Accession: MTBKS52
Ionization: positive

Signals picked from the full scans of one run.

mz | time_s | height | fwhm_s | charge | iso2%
579.249 | 943 | 1.8e1 | 2 | - | -
659.587 | 943 | 1.8e1 | 6 | - | -
492.425 | 943 | 1.7e1 | 6 | - | -
651.591 | 943 | 1.6e1 | 4 | - | -
620.563 | 943 | 5.9e1 | 11 | - | -
522.469 | 943 | 5.5e1 | 41 | - | -
512.486 | 943 | 3.4e1 | 6 | - | -
441.280 | 943 | 2.5e1 | 5 | - | -
609.565 | 943 | 2.4e1 | 6 | - | -
241.884 | 943 | 2.4e1 | 3 | - | -
617.538 | 943 | 2.3e1 | 10 | - | -
673.599 | 943 | 1.7e1 | 4 | - | -
182.186 | 943 | 1.5e1 | 6 | - | -
703.636 | 943 | 1.3e1 | 4 | - | -
526.502 | 944 | 5.2e1 | 11 | - | -
650.606 | 944 | 4.5e1 | 10 | - | -
638.607 | 944 | 3.7e1 | 8 | - | -
610.583 | 944 | 3.5e1 | 10 | - | -
633.570 | 944 | 2.9e1 | 2 | - | -
558.465 | 944 | 2.6e1 | 8 | - | -
245.871 | 944 | 2.3e1 | 7 | - | -
569.554 | 944 | 2.0e1 | 5 | - | -
663.612 | 944 | 1.9e1 | 4 | - | -
601.505 | 944 | 1.9e1 | 7 | - | -
466.405 | 944 | 1.8e1 | 5 | - | -
456.442 | 944 | 1.7e1 | 2 | - | -
576.514 | 944 | 7.0e1 | 11 | - | -
138.980 | 944 | 2.1e1 | 9 | - | -
599.379 | 945 | 5.7e1 | 6 | - | -
686.606 | 945 | 2.6e1 | 9 | - | -
636.593 | 945 | 5.4e1 | 11 | - | -
662.601 | 945 | 3.8e1 | 3 | - | -
553.520 | 945 | 3.7e1 | 16 | - | -
611.573 | 945 | 3.4e1 | 3 | - | -
113.971 | 945 | 3.3e1 | 6 | - | -
589.499 | 945 | 2.3e1 | 4 | - | -
284.903 | 945 | 2.0e1 | 6 | - | -
273.163 | 945 | 2.0e1 | 5 | - | -
580.541 | 946 | 6.9e1 | 15 | - | -
554.523 | 946 | 6.0e1 | 7 | - | -
140.998 | 946 | 5.3e1 | 14 | - | -
574.492 | 946 | 5.2e1 | 8 | - | -
617.377 | 946 | 4.2e1 | 4 | 1 | -
496.462 | 946 | 3.1e1 | 5 | - | -
523.470 | 946 | 2.7e1 | 15 | - | -
115.968 | 946 | 2.1e1 | 5 | - | -
468.416 | 946 | 1.8e1 | 4 | - | -
509.445 | 946 | 1.7e1 | 4 | - | -
576.505 | 946 | 6.4e1 | 6 | - | -
632.559 | 946 | 4.9e1 | 2 | - | -
577.512 | 946 | 4.0e1 | 5 | - | -
547.476 | 946 | 2.3e1 | 13 | - | -
703.651 | 946 | 1.5e1 | 6 | - | -
163.993 | 946 | 1.3e1 | 4 | - | -
606.556 | 947 | 7.6e1 | 16 | - | -
352.178 | 947 | 5.7e1 | 6 | - | -
624.594 | 947 | 5.1e1 | 8 | - | -
406.310 | 947 | 4.6e1 | 16 | - | -
660.592 | 947 | 4.1e1 | 7 | - | -
556.528 | 947 | 3.2e1 | 7 | - | -
977.493 | 947 | 2.9e1 | 6 | - | -
394.206 | 947 | 2.5e1 | 4 | - | -
101.016 | 947 | 2.1e1 | 9 | - | -
500.495 | 947 | 2.0e1 | 5 | - | -
590.527 | 947 | 6.6e1 | 22 | - | -
648.597 | 947 | 5.4e1 | 17 | 1 | -
553.358 | 947 | 3.4e1 | 5 | - | -
600.518 | 947 | 3.2e1 | 5 | - | -
609.550 | 947 | 2.4e1 | 5 | - | -
925.480 | 947 | 1.5e1 | 5 | - | -
369.179 | 947 | 1.5e1 | 5 | - | -
500.485 | 947 | 1.4e1 | 4 | - | -
486.459 | 947 | 1.4e1 | 6 | - | -
102.133 | 947 | 1.4e1 | 10 | - | -
562.492 | 948 | 6.9e1 | 15 | - | -
554.533 | 948 | 6.2e1 | 5 | - | -
539.495 | 948 | 3.6e1 | 18 | - | -
637.591 | 948 | 2.7e1 | 3 | - | -
482.431 | 948 | 2.6e1 | 5 | - | -
245.877 | 948 | 1.8e1 | 11 | - | -
526.493 | 948 | 5.1e1 | 5 | - | -
546.468 | 948 | 3.0e1 | 14 | - | -
678.644 | 948 | 2.5e1 | 5 | - | -
182.969 | 949 | 6.1e1 | 4 | - | -
595.548 | 949 | 3.8e1 | 4 | - | -
579.234 | 949 | 1.4e1 | 6 | - | -
620.571 | 949 | 6.6e1 | 14 | - | -
508.449 | 949 | 4.5e1 | 3 | - | -
605.534 | 949 | 3.1e1 | 5 | - | -
103.963 | 949 | 2.2e1 | 12 | - | -
182.194 | 949 | 1.6e1 | 4 | - | -
419.306 | 949 | 1.6e1 | 4 | - | -
610.583 | 950 | 4.4e1 | 4 | - | -
560.485 | 950 | 4.1e1 | 4 | - | -
563.496 | 950 | 3.6e1 | 5 | - | -
621.560 | 950 | 3.3e1 | 5 | - | -
637.604 | 950 | 2.8e1 | 3 | - | -
670.571 | 950 | 2.3e1 | 3 | - | -
573.361 | 950 | 1.9e1 | 4 | - | -
643.554 | 950 | 1.7e1 | 5 | - | -
604.543 | 950 | 6.2e1 | 6 | - | -
579.526 | 950 | 4.3e1 | 9 | - | -
674.620 | 950 | 3.7e1 | 5 | - | -
142.994 | 950 | 2.4e1 | 8 | - | -
654.570 | 950 | 1.7e1 | 5 | - | -
524.483 | 951 | 6.2e1 | 22 | - | -
141.958 | 951 | 5.9e1 | 4 | - | -
659.598 | 951 | 2.0e1 | 4 | - | -
497.452 | 951 | 1.8e1 | 6 | - | -
622.577 | 951 | 5.8e1 | 5 | - | -
512.491 | 951 | 3.9e1 | 3 | - | -
555.531 | 951 | 3.4e1 | 9 | - | -
113.967 | 951 | 2.4e1 | 8 | - | -
629.550 | 951 | 1.8e1 | 3 | - | -
687.603 | 951 | 1.5e1 | 3 | - | -
554.394 | 951 | 1.5e1 | 4 | - | -
520.445 | 952 | 3.8e1 | 13 | - | -
561.477 | 952 | 3.5e1 | 4 | - | -
633.371 | 952 | 3.2e1 | 3 | - | -
712.407 | 952 | 2.7e1 | 2 | - | -
427.269 | 952 | 2.5e1 | 6 | - | -
484.451 | 952 | 2.3e1 | 3 | - | -
594.555 | 952 | 7.1e1 | 5 | - | -
600.377 | 952 | 5.9e1 | 4 | - | -
565.509 | 952 | 4.0e1 | 19 | - | -
574.502 | 952 | 3.9e1 | 3 | - | -
338.321 | 952 | 3.5e1 | 8 | - | -
635.579 | 952 | 3.2e1 | 3 | - | -
535.471 | 952 | 2.7e1 | 5 | - | -
568.539 | 953 | 6.5e1 | 10 | 1 | -
485.311 | 953 | 5.6e1 | 9 | - | -
616.535 | 953 | 5.6e1 | 8 | - | -
602.527 | 953 | 4.5e1 | 5 | - | -
644.568 | 953 | 4.4e1 | 28 | - | -
617.528 | 953 | 2.3e1 | 6 | - | -
601.373 | 953 | 7.0e1 | 6 | - | -
622.587 | 953 | 6.3e1 | 4 | - | -
339.172 | 953 | 6.1e1 | 5 | - | -
632.564 | 953 | 5.7e1 | 17 | - | -
588.514 | 953 | 5.3e1 | 20 | - | -
283.254 | 953 | 4.6e1 | 4 | - | -
619.399 | 953 | 4.4e1 | 3 | - | -
684.590 | 953 | 2.7e1 | 4 | - | -
589.508 | 953 | 2.7e1 | 4 | - | -
514.488 | 953 | 2.0e1 | 8 | - | -
490.406 | 953 | 1.5e1 | 5 | - | -
774.471 | 953 | 1.4e1 | 3 | - | -
540.516 | 954 | 5.8e1 | 10 | - | -
378.191 | 954 | 5.6e1 | 4 | - | -
831.441 | 954 | 3.4e1 | 4 | - | -
145.959 | 954 | 3.2e1 | 5 | - | -
670.584 | 954 | 2.5e1 | 4 | - | -
698.615 | 954 | 2.2e1 | 7 | - | -
533.443 | 954 | 1.9e1 | 4 | - | -
689.640 | 954 | 1.3e1 | 4 | - | -
604.536 | 954 | 7.1e1 | 17 | - | -
510.465 | 954 | 4.4e1 | 5 | - | -
512.479 | 954 | 3.9e1 | 7 | - | -
113.019 | 954 | 3.2e1 | 7 | - | -
787.406 | 954 | 2.9e1 | 3 | - | -
631.551 | 954 | 2.8e1 | 9 | - | -
572.477 | 954 | 2.7e1 | 8 | - | -
612.593 | 954 | 2.4e1 | 3 | - | -
528.502 | 954 | 2.2e1 | 8 | - | -
698.604 | 954 | 1.9e1 | 5 | - | -
584.468 | 954 | 1.7e1 | 4 | - | -
602.515 | 955 | 6.6e1 | 8 | - | -
588.502 | 955 | 5.0e1 | 16 | - | -
597.580 | 955 | 2.6e1 | 4 | - | -
816.437 | 955 | 2.1e1 | 7 | - | -
567.304 | 955 | 1.7e1 | 5 | - | -
590.525 | 955 | 7.4e1 | 21 | - | -
664.625 | 955 | 3.6e1 | 8 | - | -
146.983 | 955 | 3.1e1 | 13 | - | -
506.439 | 955 | 2.6e1 | 4 | - | -
527.510 | 955 | 2.2e1 | 6 | - | -
808.492 | 955 | 2.0e1 | 4 | - | -
165.990 | 955 | 1.5e1 | 10 | - | -
500.497 | 955 | 1.4e1 | 3 | - | -
607.549 | 956 | 4.1e1 | 10 | - | -
583.553 | 956 | 3.6e1 | 5 | - | -
658.575 | 956 | 3.3e1 | 7 | - | -
595.567 | 956 | 3.1e1 | 4 | - | -
556.535 | 956 | 3.0e1 | 6 | - | -
633.563 | 956 | 2.7e1 | 7 | - | -
215.122 | 956 | 2.0e1 | 6 | - | -
881.437 | 956 | 1.8e1 | 5 | - | -
182.967 | 956 | 5.5e1 | 6 | - | -
630.553 | 956 | 4.3e1 | 5 | - | -
614.528 | 956 | 3.7e1 | 5 | - | -
637.595 | 956 | 3.5e1 | 5 | - | -
663.625 | 956 | 3.0e1 | 7 | - | -
511.473 | 956 | 2.7e1 | 7 | - | -
651.623 | 956 | 2.2e1 | 4 | - | -
576.505 | 957 | 6.4e1 | 11 | - | -
582.550 | 957 | 5.9e1 | 22 | - | -
650.605 | 957 | 4.4e1 | 4 | - | -
674.612 | 957 | 4.2e1 | 15 | - | -
621.570 | 957 | 3.2e1 | 4 | - | -
704.644 | 957 | 2.5e1 | 10 | - | -
513.492 | 957 | 2.2e1 | 4 | - | -
617.553 | 957 | 2.2e1 | 4 | - | -
102.132 | 957 | 2.1e1 | 9 | - | -
590.528 | 957 | 6.8e1 | 11 | - | -
634.587 | 957 | 6.5e1 | 12 | - | -
782.505 | 957 | 2.5e1 | 5 | - | -
714.640 | 957 | 2.2e1 | 7 | - | -
587.501 | 957 | 2.0e1 | 4 | - | -
103.962 | 957 | 1.8e1 | 6 | - | -
441.294 | 958 | 7.6e1 | 11 | - | -
622.572 | 958 | 6.4e1 | 5 | - | -
937.498 | 958 | 5.0e1 | 3 | - | -
623.587 | 958 | 3.6e1 | 9 | - | -
338.330 | 958 | 3.0e1 | 18 | - | -
558.465 | 958 | 2.4e1 | 7 | - | -
561.478 | 958 | 2.2e1 | 4 | - | -
229.142 | 958 | 1.7e1 | 4 | - | -
101.014 | 958 | 1.3e1 | 8 | - | -
538.495 | 958 | 6.5e1 | 6 | - | -
546.472 | 958 | 4.3e1 | 10 | - | -
702.625 | 958 | 2.4e1 | 6 | - | -
618.554 | 959 | 6.3e1 | 8 | - | -
605.543 | 959 | 4.1e1 | 7 | - | -
537.488 | 959 | 3.1e1 | 8 | - | -
927.158 | 959 | 2.9e1 | 6 | - | -
229.136 | 959 | 2.1e1 | 7 | - | -
102.137 | 959 | 1.9e1 | 8 | - | -
504.420 | 959 | 1.3e1 | 3 | - | -
550.498 | 959 | 7.0e1 | 10 | 1 | -
615.369 | 959 | 6.2e1 | 5 | - | -
602.523 | 959 | 5.1e1 | 14 | - | -
577.512 | 959 | 3.6e1 | 4 | - | -
602.393 | 959 | 3.2e1 | 4 | - | -
181.120 | 959 | 3.2e1 | 4 | - | -
690.636 | 959 | 3.1e1 | 4 | - | -
317.201 | 959 | 2.9e1 | 3 | - | -
521.458 | 959 | 2.1e1 | 6 | - | -
703.620 | 959 | 2.1e1 | 5 | - | -
492.420 | 959 | 1.7e1 | 8 | - | -
783.514 | 959 | 1.5e1 | 4 | - | -
562.487 | 960 | 5.9e1 | 5 | - | -
636.588 | 960 | 5.7e1 | 8 | - | -
649.367 | 960 | 5.1e1 | 3 | - | -
635.588 | 960 | 3.7e1 | 10 | - | -
539.506 | 960 | 3.5e1 | 8 | - | -
633.584 | 960 | 3.5e1 | 5 | - | -
575.500 | 960 | 3.2e1 | 12 | - | -
756.500 | 960 | 2.6e1 | 4 | - | -
158.964 | 960 | 2.0e1 | 7 | - | -
705.387 | 960 | 1.6e1 | 5 | - | -
791.473 | 960 | 1.6e1 | 4 | - | -
604.544 | 960 | 7.7e1 | 5 | 1 | -
660.604 | 960 | 4.9e1 | 6 | - | -
652.624 | 960 | 3.5e1 | 10 | - | -
520.454 | 960 | 2.9e1 | 6 | - | -
670.575 | 960 | 2.6e1 | 4 | - | -
718.660 | 960 | 2.3e1 | 4 | - | -
728.677 | 960 | 1.9e1 | 4 | - | -
608.562 | 961 | 7.2e1 | 12 | - | -
622.581 | 961 | 6.1e1 | 2 | - | -
510.475 | 961 | 4.3e1 | 11 | - | -
553.518 | 961 | 3.9e1 | 5 | - | -
413.251 | 961 | 3.6e1 | 5 | - | -
678.647 | 961 | 2.9e1 | 6 | - | -
506.428 | 961 | 2.4e1 | 3 | - | -
641.527 | 961 | 2.1e1 | 5 | - | -
294.276 | 961 | 3.5e1 | 4 | - | -
586.497 | 961 | 3.3e1 | 4 | - | -
112.523 | 961 | 3.0e1 | 12 | - | -
439.238 | 961 | 1.8e1 | 3 | - | -
608.571 | 962 | 6.6e1 | 5 | - | -
332.279 | 962 | 5.6e1 | 5 | - | -
275.266 | 962 | 4.4e1 | 3 | - | -
312.132 | 962 | 2.2e1 | 4 | - | -
507.442 | 962 | 1.5e1 | 6 | - | -
470.449 | 962 | 1.4e1 | 5 | - | -
614.540 | 962 | 3.4e1 | 6 | - | -
410.221 | 962 | 2.8e1 | 3 | - | -
200.159 | 962 | 2.0e1 | 2 | - | -
636.608 | 963 | 6.1e1 | 5 | - | -
579.534 | 963 | 4.4e1 | 11 | - | -
508.463 | 963 | 2.9e1 | 4 | - | -
804.488 | 963 | 2.7e1 | 5 | - | -
677.629 | 963 | 2.4e1 | 7 | - | -
594.555 | 964 | 7.7e1 | 6 | - | -
582.559 | 964 | 6.8e1 | 11 | - | -
534.470 | 964 | 4.2e1 | 5 | - | -
561.484 | 964 | 2.5e1 | 5 | - | -
533.453 | 964 | 2.0e1 | 4 | - | -
716.644 | 964 | 1.9e1 | 7 | - | -
499.476 | 964 | 1.3e1 | 4 | - | -
552.518 | 964 | 7.5e1 | 11 | - | -
554.535 | 964 | 6.1e1 | 6 | - | -
596.562 | 964 | 5.8e1 | 16 | - | -
524.478 | 964 | 5.6e1 | 6 | - | -
630.563 | 964 | 4.6e1 | 7 | - | -
660.596 | 964 | 4.3e1 | 20 | - | -
600.502 | 964 | 3.0e1 | 6 | - | -
631.541 | 964 | 2.2e1 | 8 | - | -
625.605 | 964 | 2.2e1 | 4 | - | -
145.956 | 964 | 2.2e1 | 3 | - | -
514.494 | 964 | 1.7e1 | 6 | - | -
549.484 | 965 | 3.2e1 | 9 | - | -
661.614 | 965 | 2.1e1 | 5 | - | -
640.516 | 965 | 1.8e1 | 4 | - | -
640.634 | 965 | 1.6e1 | 4 | - | -
550.502 | 965 | 6.4e1 | 5 | - | -
638.613 | 965 | 5.4e1 | 8 | - | -
562.494 | 965 | 5.4e1 | 3 | - | -
658.581 | 965 | 4.4e1 | 5 | - | -
652.620 | 965 | 4.2e1 | 4 | - | -
551.490 | 965 | 3.4e1 | 6 | - | -
186.978 | 965 | 3.4e1 | 8 | - | -
668.613 | 965 | 3.1e1 | 4 | - | -
577.510 | 965 | 2.9e1 | 4 | - | -
110.021 | 965 | 2.4e1 | 7 | - | -
243.881 | 965 | 2.3e1 | 9 | - | -
101.014 | 965 | 1.4e1 | 4 | - | -
581.533 | 966 | 3.9e1 | 3 | - | -
140.996 | 966 | 3.5e1 | 5 | - | -
223.982 | 966 | 2.8e1 | 7 | - | -
615.531 | 966 | 2.0e1 | 8 | - | -
115.969 | 966 | 1.5e1 | 6 | - | -
545.434 | 966 | 1.5e1 | 3 | - | -
568.547 | 966 | 6.8e1 | 12 | - | -
524.487 | 966 | 6.0e1 | 11 | - | -
513.495 | 966 | 1.9e1 | 7 | - | -
158.958 | 966 | 1.7e1 | 5 | - | -
624.596 | 967 | 4.7e1 | 14 | - | -
595.563 | 967 | 4.1e1 | 12 | - | -
551.501 | 967 | 2.8e1 | 4 | - | -
645.578 | 967 | 2.8e1 | 9 | - | -
938.522 | 967 | 2.5e1 | 3 | - | -
419.287 | 967 | 1.7e1 | 9 | - | -
141.961 | 967 | 7.4e1 | 9 | - | -
583.564 | 967 | 3.2e1 | 9 | - | -
661.599 | 967 | 2.4e1 | 6 | - | -
484.448 | 967 | 2.3e1 | 3 | - | -
706.653 | 967 | 2.1e1 | 4 | - | -
756.475 | 967 | 1.5e1 | 4 | - | -
554.528 | 968 | 6.7e1 | 5 | - | -
677.636 | 968 | 2.2e1 | 7 | - | -
664.629 | 968 | 3.6e1 | 5 | - | -
656.562 | 968 | 3.1e1 | 6 | - | -
229.137 | 968 | 2.3e1 | 7 | - | -
493.432 | 968 | 1.4e1 | 3 | - | -
413.257 | 969 | 3.1e1 | 3 | - | -
482.429 | 969 | 2.4e1 | 8 | - | -
471.306 | 969 | 2.3e1 | 4 | - | -
584.562 | 969 | 2.1e1 | 6 | - | -
659.573 | 969 | 2.0e1 | 7 | - | -
544.454 | 969 | 1.8e1 | 5 | - | -
620.569 | 969 | 7.6e1 | 18 | - | -
588.515 | 969 | 4.6e1 | 8 | - | -
520.445 | 969 | 2.7e1 | 4 | - | -
515.334 | 969 | 1.8e1 | 6 | - | -
182.187 | 969 | 1.7e1 | 4 | - | -
689.630 | 969 | 1.6e1 | 7 | - | -
546.468 | 970 | 4.3e1 | 6 | - | -
574.490 | 970 | 4.2e1 | 7 | - | -
649.596 | 970 | 3.1e1 | 4 | - | -
511.477 | 970 | 2.0e1 | 8 | - | -
570.428 | 970 | 1.4e1 | 4 | - | -
290.201 | 970 | 5.9e1 | 3 | - | -
664.621 | 970 | 3.9e1 | 7 | - | -
579.521 | 970 | 3.8e1 | 5 | - | -
110.023 | 970 | 3.0e1 | 7 | - | -
577.511 | 970 | 2.8e1 | 8 | - | -
570.542 | 970 | 2.4e1 | 4 | - | -
103.962 | 970 | 1.9e1 | 6 | - | -
606.544 | 971 | 6.4e1 | 6 | - | -
338.325 | 971 | 6.2e1 | 5 | - | -
616.533 | 971 | 4.8e1 | 13 | - | -
617.373 | 971 | 4.1e1 | 5 | 1 | -
560.469 | 971 | 3.9e1 | 4 | - | -
542.527 | 971 | 3.1e1 | 10 | - | -
539.494 | 971 | 2.8e1 | 4 | - | -
113.018 | 971 | 1.9e1 | 8 | - | -
601.504 | 971 | 1.6e1 | 8 | - | -
596.568 | 971 | 5.1e1 | 4 | - | -
621.572 | 971 | 3.8e1 | 3 | - | -
581.553 | 971 | 3.7e1 | 4 | - | -
508.450 | 971 | 3.6e1 | 6 | - | -
273.160 | 971 | 2.9e1 | 8 | - | -
647.592 | 971 | 2.6e1 | 4 | - | -
720.677 | 971 | 2.4e1 | 5 | - | -
589.520 | 971 | 2.2e1 | 4 | - | -
735.413 | 971 | 2.1e1 | 3 | - | -
291.197 | 971 | 2.1e1 | 2 | - | -
522.470 | 972 | 4.3e1 | 7 | - | -
676.622 | 972 | 4.3e1 | 6 | - | -
678.618 | 972 | 3.3e1 | 4 | - | -
607.565 | 972 | 3.0e1 | 3 | - | -
629.548 | 972 | 1.7e1 | 5 | - | -
536.475 | 972 | 4.9e1 | 6 | - | -
650.608 | 972 | 4.8e1 | 12 | - | -
661.586 | 972 | 2.8e1 | 8 | - | -
523.469 | 972 | 2.6e1 | 6 | - | -
182.191 | 972 | 2.2e1 | 4 | - | -
102.091 | 972 | 1.6e1 | 8 | - | -
